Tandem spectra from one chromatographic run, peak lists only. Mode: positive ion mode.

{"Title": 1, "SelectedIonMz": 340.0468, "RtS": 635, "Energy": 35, "mzs": [69.9112, 71.0377, 88.0642, 90.0611, 124.1166, 177.0437, 179.0405, 181.0377, 202.9107, 205.1254, 281.1983], "intensities": [8, 20, 29, 20, 8, 34, 100, 39, 9, 8, 8]}

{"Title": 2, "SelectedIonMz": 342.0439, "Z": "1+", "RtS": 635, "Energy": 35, "mzs": [52.0340, 90.0611, 131.0088, 159.8173, 179.0403, 181.0376, 270.0382, 319.9384], "intensities": [22, 56, 24, 21, 98, 100, 25, 24]}

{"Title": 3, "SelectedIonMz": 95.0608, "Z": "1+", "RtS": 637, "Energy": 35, "mzs": [53.9983, 54.0346, 67.0550, 71.0298, 72.0285, 77.9926, 81.0338, 83.0382, 95.0608], "intensities": [11, 16, 8, 11, 100, 16, 22, 13, 56]}

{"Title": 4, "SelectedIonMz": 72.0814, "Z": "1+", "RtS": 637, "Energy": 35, "mzs": [55.0550, 56.0503, 57.0581, 72.0815], "intensities": [17, 1, 6, 100]}

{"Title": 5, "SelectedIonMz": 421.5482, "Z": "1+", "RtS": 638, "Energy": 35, "mzs": [60.9335, 63.9641, 85.8764, 93.1098, 93.1130, 97.9448, 171.1384, 179.0410, 226.9008, 258.1920, 377.7482], "intensities": [58, 62, 60, 60, 58, 61, 74, 100, 62, 60, 67]}

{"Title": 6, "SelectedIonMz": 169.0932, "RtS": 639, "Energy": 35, "mzs": [61.0462, 74.9315, 75.0345, 78.9870, 104.0742, 105.9960, 122.0846, 124.0064, 133.9680, 151.0825, 151.9784, 158.9090, 169.0930], "intensities": [5, 26, 6, 6, 89, 10, 54, 100, 10, 35, 20, 5, 30]}

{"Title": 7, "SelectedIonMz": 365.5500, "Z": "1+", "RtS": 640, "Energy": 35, "mzs": [54.9396, 88.0643, 177.0434, 178.0771, 179.0406, 193.1327, 211.0573, 226.8962], "intensities": [50, 70, 56, 68, 100, 53, 60, 72]}

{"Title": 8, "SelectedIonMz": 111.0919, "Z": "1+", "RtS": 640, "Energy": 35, "mzs": [70.0658, 111.0919], "intensities": [16, 100]}

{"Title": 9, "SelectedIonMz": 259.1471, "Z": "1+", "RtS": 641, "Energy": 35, "mzs": [83.9036, 98.0896, 122.8961, 125.9077, 184.0845, 191.7857, 203.1293, 244.1059], "intensities": [74, 59, 74, 64, 100, 66, 74, 100]}

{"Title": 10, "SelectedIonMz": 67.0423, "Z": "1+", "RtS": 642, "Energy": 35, "mzs": [59.2537, 61.2978, 67.0424], "intensities": [80, 100, 89]}

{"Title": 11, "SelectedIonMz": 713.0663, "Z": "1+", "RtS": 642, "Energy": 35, "mzs": [64.0078, 71.0378, 73.0347, 88.0641, 90.0611, 105.0905, 107.0875, 107.9575, 124.0405, 177.0435, 179.0405, 181.0377, 209.7700, 226.8869, 230.0464, 232.0438, 275.0443, 283.0494, 285.0467, 287.0436, 289.0406, 336.0531, 338.0500, 339.0483, 340.0471, 342.0431, 371.9924, 391.0531, 393.0505, 395.0478, 444.0559, 444.6852, 454.2613, 488.7665, 547.5215, 589.7669], "intensities": [2, 18, 4, 42, 13, 4, 2, 2, 3, 89, 100, 21, 2, 2, 4, 7, 3, 35, 82, 46, 8, 26, 73, 5, 71, 14, 3, 9, 7, 3, 4, 2, 2, 2, 3, 3]}

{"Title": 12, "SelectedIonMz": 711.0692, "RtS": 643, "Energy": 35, "mzs": [62.0712, 71.0377, 73.0346, 80.0038, 88.0641, 90.0610, 91.9822, 94.0538, 95.1222, 105.0906, 177.0434, 179.0405, 181.0374, 230.0469, 232.0433, 283.0496, 285.0466, 287.0439, 301.9990, 336.0317, 336.0529, 337.0519, 338.0499, 340.0471, 389.0560, 391.0531, 393.0517, 417.2950, 446.0518, 490.3945, 549.6097], "intensities": [2, 15, 4, 2, 45, 6, 2, 2, 2, 3, 100, 71, 7, 5, 5, 49, 84, 19, 7, 4, 49, 3, 90, 37, 3, 10, 4, 3, 4, 2, 2]}

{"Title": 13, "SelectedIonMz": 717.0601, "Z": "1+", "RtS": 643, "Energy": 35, "mzs": [71.0377, 73.0348, 88.0642, 90.0612, 105.0906, 107.0875, 136.1807, 177.0435, 179.0405, 181.0375, 183.0352, 219.9617, 232.0435, 234.0410, 247.1032, 283.0497, 285.0465, 287.0436, 289.0406, 291.0387, 336.0529, 338.0503, 340.0471, 342.0442, 344.0414, 352.4052, 393.0503, 395.0480], "intensities": [15, 7, 31, 21, 5, 3, 2, 38, 100, 50, 6, 7, 4, 5, 2, 6, 43, 74, 33, 3, 5, 29, 69, 59, 16, 2, 7, 7]}

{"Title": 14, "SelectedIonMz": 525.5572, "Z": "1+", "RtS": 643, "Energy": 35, "mzs": [63.9772, 84.0462, 128.0903, 226.9189, 230.2570, 349.6717], "intensities": [71, 73, 76, 100, 73, 77]}

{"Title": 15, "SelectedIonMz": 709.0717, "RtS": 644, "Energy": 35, "mzs": [71.0378, 78.9827, 88.0642, 90.0612, 105.0906, 122.8786, 124.0404, 177.0436, 179.0405, 194.0708, 210.0108, 230.0474, 232.0435, 271.2458, 283.0499, 285.0468, 306.2649, 336.0532, 338.0502, 378.8349, 378.8583, 389.0568, 391.0533, 444.0577, 565.9265, 578.4810, 611.3200], "intensities": [13, 2, 37, 4, 3, 1, 2, 100, 33, 2, 2, 7, 3, 2, 69, 42, 2, 71, 61, 2, 2, 4, 4, 3, 2, 2, 2]}

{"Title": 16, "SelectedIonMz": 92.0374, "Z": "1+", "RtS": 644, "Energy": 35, "mzs": [52.0190, 54.9708, 55.0817, 65.0267], "intensities": [100, 6, 7, 25]}

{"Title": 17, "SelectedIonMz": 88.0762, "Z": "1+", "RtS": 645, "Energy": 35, "mzs": [58.0659, 70.0658, 71.0498, 71.0692, 88.0762], "intensities": [3, 100, 8, 4, 94]}

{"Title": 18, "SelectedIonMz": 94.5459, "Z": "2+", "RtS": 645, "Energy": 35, "mzs": [50.7201, 51.1059, 54.0345, 61.1967, 62.0245, 67.0550, 71.0298, 71.1837, 71.5300, 72.0286, 77.9926, 80.0350, 80.5351, 81.0338, 82.5377, 83.0382, 83.5365, 91.5430, 94.5460, 100.0247, 113.0350, 118.0357, 127.0081, 145.4551, 158.7135, 174.3003], "intensities": [2, 1, 2, 2, 3, 3, 100, 1, 22, 24, 2, 26, 8, 7, 24, 7, 7, 3, 2, 2, 7, 3, 2, 2, 2, 2]}

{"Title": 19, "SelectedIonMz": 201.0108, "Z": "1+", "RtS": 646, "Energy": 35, "mzs": [76.9285, 153.9755, 165.8712], "intensities": [69, 100, 45]}

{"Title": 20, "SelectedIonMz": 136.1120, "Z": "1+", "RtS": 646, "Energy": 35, "mzs": [121.0886, 136.1121], "intensities": [2, 100]}

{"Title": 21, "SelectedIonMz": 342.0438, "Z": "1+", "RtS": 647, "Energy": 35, "mzs": [58.0403, 71.9449, 90.0611, 140.0657, 162.1529, 179.0403, 181.0376, 221.1052, 247.2621, 270.8594, 283.7775, 287.2750, 310.2069], "intensities": [29, 31, 31, 29, 35, 90, 100, 77, 36, 42, 29, 30, 39]}

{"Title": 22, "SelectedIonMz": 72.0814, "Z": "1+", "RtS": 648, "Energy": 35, "mzs": [55.0550, 56.0502, 57.0580, 72.0814], "intensities": [17, 1, 6, 100]}

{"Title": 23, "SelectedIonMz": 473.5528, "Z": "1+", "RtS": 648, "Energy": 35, "mzs": [67.8804, 123.1175, 138.1558, 167.1285, 249.2199], "intensities": [92, 83, 79, 83, 100]}

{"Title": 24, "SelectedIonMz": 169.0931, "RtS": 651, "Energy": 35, "mzs": [74.9316, 75.0762, 89.0423, 104.0742, 122.0846, 124.0064, 133.9682, 136.0509, 151.0827, 151.9785, 169.0932], "intensities": [2, 3, 3, 100, 61, 8, 1, 2, 36, 2, 41]}

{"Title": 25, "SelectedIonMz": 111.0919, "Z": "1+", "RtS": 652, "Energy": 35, "mzs": [70.0658, 111.0920], "intensities": [16, 100]}

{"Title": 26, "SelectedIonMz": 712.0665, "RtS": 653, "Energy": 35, "mzs": [54.9267, 71.0378, 73.0347, 88.0641, 89.0611, 90.0611, 132.1128, 177.0435, 178.0405, 178.0490, 179.0406, 180.0379, 181.0377, 232.0435, 260.8611, 283.0496, 284.0474, 285.0468, 286.0432, 287.0444, 289.0402, 311.0477, 336.0533, 337.0506, 338.0501, 339.0471, 340.0475, 341.0453, 342.0441, 389.0556, 391.0541, 392.0511, 393.0501, 444.0576], "intensities": [3, 26, 8, 41, 6, 14, 4, 100, 16, 5, 79, 11, 9, 4, 4, 47, 13, 72, 21, 28, 4, 5, 44, 6, 90, 32, 57, 5, 9, 6, 18, 8, 11, 9]}

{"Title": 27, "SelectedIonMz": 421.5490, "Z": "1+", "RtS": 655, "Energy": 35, "mzs": [55.1065, 57.3689, 60.7409, 63.7384, 63.7533, 66.3834, 66.5845, 69.3483, 88.4225, 91.2989, 110.1782, 115.2384, 115.5872, 116.3565, 123.6377, 178.5892, 300.1625], "intensities": [81, 71, 73, 88, 70, 82, 80, 93, 80, 75, 77, 79, 79, 80, 100, 73, 84]}

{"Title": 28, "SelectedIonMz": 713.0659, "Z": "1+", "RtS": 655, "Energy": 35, "mzs": [71.0377, 73.0348, 78.9613, 78.9710, 88.0641, 90.0612, 105.0908, 108.0664, 148.1015, 155.8192, 177.0435, 179.0405, 181.0374, 196.0674, 230.0469, 232.0437, 283.0496, 285.0467, 287.0438, 289.0407, 317.0858, 336.0524, 338.0499, 340.0471, 342.0442, 378.9272, 391.0529, 392.0530, 393.0498, 395.0484, 448.0528, 625.4526], "intensities": [19, 5, 3, 3, 36, 13, 3, 3, 3, 3, 82, 100, 22, 3, 4, 6, 38, 92, 55, 7, 3, 25, 86, 74, 11, 3, 8, 3, 13, 3, 4, 3]}

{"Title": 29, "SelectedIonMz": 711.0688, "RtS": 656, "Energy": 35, "mzs": [71.0377, 72.9888, 73.0349, 85.0180, 88.0641, 90.0612, 105.0906, 116.1418, 124.0405, 177.0435, 179.0405, 181.0376, 194.0710, 226.9091, 230.0466, 232.0444, 283.0497, 285.0468, 287.0437, 336.0529, 338.0499, 340.0471, 349.6865, 391.0536, 393.0512, 444.0567], "intensities": [15, 2, 3, 2, 37, 8, 4, 2, 3, 100, 63, 4, 2, 2, 4, 7, 49, 74, 13, 40, 83, 26, 2, 8, 4, 5]}

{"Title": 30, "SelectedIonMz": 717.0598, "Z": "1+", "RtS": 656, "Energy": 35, "mzs": [50.0735, 69.0612, 71.0377, 71.9734, 73.0347, 88.0641, 90.0612, 105.0905, 124.1356, 177.0434, 179.0404, 181.0375, 183.0348, 196.0673, 221.7779, 232.0437, 271.9917, 279.0555, 283.0503, 285.0466, 287.0437, 289.0407, 291.0381, 336.0515, 338.0502, 340.0469, 342.0439, 344.0407, 393.0498, 395.0473, 448.0512, 487.0593, 565.8542, 697.4958], "intensities": [2, 2, 13, 3, 10, 39, 25, 3, 3, 43, 100, 53, 5, 3, 3, 4, 3, 2, 8, 46, 73, 35, 3, 3, 33, 75, 53, 15, 6, 3, 3, 2, 3, 2]}

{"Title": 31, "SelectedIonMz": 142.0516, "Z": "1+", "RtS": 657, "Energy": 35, "mzs": [58.9541, 59.9549, 69.0736, 69.0757, 69.0858, 96.0530, 118.9913, 136.0010, 137.0017], "intensities": [23, 23, 14, 17, 14, 20, 36, 15, 100]}

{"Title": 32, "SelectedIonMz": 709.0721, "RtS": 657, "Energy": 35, "mzs": [71.0378, 73.0348, 86.0154, 88.0641, 90.0611, 105.0905, 124.0406, 177.0435, 179.0405, 230.0469, 232.0439, 283.0496, 285.0467, 305.2550, 336.0529, 338.0499, 338.0731, 389.0564, 391.0532, 410.7068, 424.0493, 459.1784, 598.3818], "intensities": [15, 2, 2, 37, 3, 4, 2, 100, 32, 7, 2, 72, 41, 2, 70, 58, 2, 2, 5, 2, 2, 2, 2]}

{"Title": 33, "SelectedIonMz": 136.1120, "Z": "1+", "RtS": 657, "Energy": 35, "mzs": [121.0887, 136.1120], "intensities": [2, 100]}

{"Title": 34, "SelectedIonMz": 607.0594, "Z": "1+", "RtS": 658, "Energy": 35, "mzs": [68.9755, 71.0377, 71.9548, 73.0346, 75.1063, 82.0663, 88.0641, 90.0611, 105.0901, 136.9023, 177.0434, 177.8469, 179.0404, 181.0373, 231.8318, 269.0915, 283.0497, 285.0465, 287.0432, 336.0528, 338.0501, 340.0470, 342.0436, 395.8306, 408.6946, 591.1327], "intensities": [6, 20, 6, 9, 5, 6, 65, 26, 7, 7, 70, 7, 100, 25, 7, 6, 24, 69, 53, 11, 68, 87, 16, 6, 6, 6]}

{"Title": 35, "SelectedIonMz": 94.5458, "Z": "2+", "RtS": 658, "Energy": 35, "mzs": [50.2914, 53.7283, 53.9982, 54.0347, 61.3246, 62.0245, 63.5744, 66.0074, 66.3457, 67.0549, 67.6958, 71.0297, 71.5299, 72.0285, 72.1617, 75.2480, 77.9925, 80.0349, 80.5353, 81.0338, 82.5377, 83.0382, 83.5365, 83.5390, 91.5428, 99.2012, 100.0247, 101.4398, 105.0450, 107.2008, 113.0349, 118.0352, 137.5010, 142.7782, 151.1624, 168.9524], "intensities": [2, 2, 2, 2, 2, 2, 2, 2, 2, 3, 2, 100, 22, 18, 2, 2, 3, 30, 3, 6, 21, 2, 9, 2, 4, 2, 3, 2, 3, 2, 10, 2, 1, 2, 2, 2]}

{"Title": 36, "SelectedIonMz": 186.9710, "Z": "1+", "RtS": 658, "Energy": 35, "mzs": [51.9348, 57.9540, 58.9453, 82.9209, 88.0219, 139.0504, 170.1177], "intensities": [45, 46, 45, 46, 100, 85, 81]}

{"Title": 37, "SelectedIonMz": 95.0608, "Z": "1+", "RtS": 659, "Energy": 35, "mzs": [53.9982, 54.0347, 67.0549, 71.0297, 72.0286, 77.9925, 81.0337, 92.8599, 95.0608], "intensities": [6, 10, 14, 14, 100, 15, 31, 5, 43]}

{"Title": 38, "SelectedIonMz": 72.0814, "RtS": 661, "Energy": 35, "mzs": [55.0550, 56.0502, 57.0581, 72.0814], "intensities": [17, 1, 6, 100]}

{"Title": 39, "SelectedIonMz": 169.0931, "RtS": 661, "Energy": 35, "mzs": [74.9315, 75.0762, 89.0423, 104.0742, 122.0845, 124.0064, 136.0507, 151.0826, 151.9785, 169.0932], "intensities": [2, 3, 4, 100, 68, 7, 2, 37, 2, 43]}

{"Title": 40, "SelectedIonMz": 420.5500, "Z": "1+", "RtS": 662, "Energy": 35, "mzs": [56.9940, 72.0538, 98.8983, 143.0247, 171.1380, 179.0406, 217.0198, 217.0322, 263.1677, 353.7206, 378.9840], "intensities": [26, 32, 25, 24, 95, 32, 100, 48, 29, 28, 35]}

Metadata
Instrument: Q Exactive
Time: 6 hours
Dose: 90 nM
Latitude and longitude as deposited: 48.15 N, 123.01 W
Treatment: 13C7,15N-labelled homarine
Setting: Puget Sound seawater, 8 m depth, summer
Method: HILIC positive mode DDA
Material: marine particulate matter on filter
Project: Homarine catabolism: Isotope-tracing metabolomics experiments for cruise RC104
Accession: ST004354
